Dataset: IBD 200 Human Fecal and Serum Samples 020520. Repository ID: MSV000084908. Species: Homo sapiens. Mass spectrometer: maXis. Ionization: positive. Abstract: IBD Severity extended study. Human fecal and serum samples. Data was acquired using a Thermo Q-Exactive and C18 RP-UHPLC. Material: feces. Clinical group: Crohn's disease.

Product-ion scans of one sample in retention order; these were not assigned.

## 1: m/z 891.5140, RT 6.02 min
123.0422	60
142.9377	789
267.1130	62
367.1725	50
413.2661	137
415.2866	53
417.3441	49
431.2824	49
435.2573	106
458.2171	73
495.2076	76
501.2229	999
502.2343	240
511.2062	51
527.2007	52
529.2213	58
533.1925	69
533.2256	109
546.2104	59
547.2249	120
549.1935	59
887.4776	82

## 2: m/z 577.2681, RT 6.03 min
95.0837	43
121.1005	50
149.1350	65
163.1152	44
163.1476	47
177.9464	52
203.1742	52
222.8817	46
385.1059	58
397.2420	405
398.2451	99
415.2520	554
416.2585	98
433.2611	232
434.2696	88
477.2014	45
495.2083	999
496.2135	325
513.2192	749
514.2238	217
515.2210	190
531.2201	72

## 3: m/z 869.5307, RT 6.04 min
391.2852	48
411.2516	626
412.2515	164
413.2655	999
414.2674	256
415.2774	48
431.2753	53

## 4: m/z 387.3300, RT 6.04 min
105.0693	139
107.0863	152
119.0843	235
133.1022	217
145.1008	672
147.1169	999
157.1004	161
159.1160	226
161.1336	157
171.1173	140
173.1336	133
185.1317	206
197.1322	194
199.1474	399
211.1481	258
213.1629	355
229.1595	118
307.2409	248
309.2595	151
325.2517	535
335.2386	140
353.2458	220

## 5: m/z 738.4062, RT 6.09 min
124.0746	41
180.1015	999
181.1051	146
303.1708	740
304.1750	147
323.1454	41
340.7957	40
433.2354	31
437.1933	139
438.1881	55

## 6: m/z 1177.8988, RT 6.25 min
357.2791	765
358.2824	193
375.2894	387
376.2933	98
393.2991	66
767.5819	107
768.5864	55
785.5933	999
786.5964	512
787.5999	156

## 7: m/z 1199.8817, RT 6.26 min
415.2821	738
416.2850	180
433.2917	49
807.5750	999
808.5781	502
809.5816	152

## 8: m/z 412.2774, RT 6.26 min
107.0846	40
109.1014	46
135.1170	43
147.1165	30
149.1328	30
161.1309	35
163.1491	55
175.1465	40
195.1375	37
215.1811	71
221.1539	58
229.1949	34
247.1677	37
249.1858	39
261.1850	56
275.2011	57
321.2560	41
339.2691	50
357.2790	999
358.2823	273
359.2832	32
395.2263	38

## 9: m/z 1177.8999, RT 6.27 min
357.2791	794
358.2821	191
375.2895	390
376.2927	103
393.3000	68
767.5837	102
768.5862	53
785.5934	999
786.5967	518
787.6005	146

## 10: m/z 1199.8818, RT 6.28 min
415.2820	712
416.2853	181
433.2935	51
807.5750	999
808.5786	506
809.5820	134

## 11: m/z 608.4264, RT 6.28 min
275.2018	39
357.2785	999
358.2811	269
403.2672	63
403.7689	46
412.2713	116
412.7723	59
421.2783	44
431.2467	57
449.2575	90
450.2596	40
467.2663	33
599.9192	35
608.4199	53

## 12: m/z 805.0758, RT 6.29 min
357.2783	31
415.2819	999
416.2854	209
433.2925	74
608.4199	77
608.9206	61
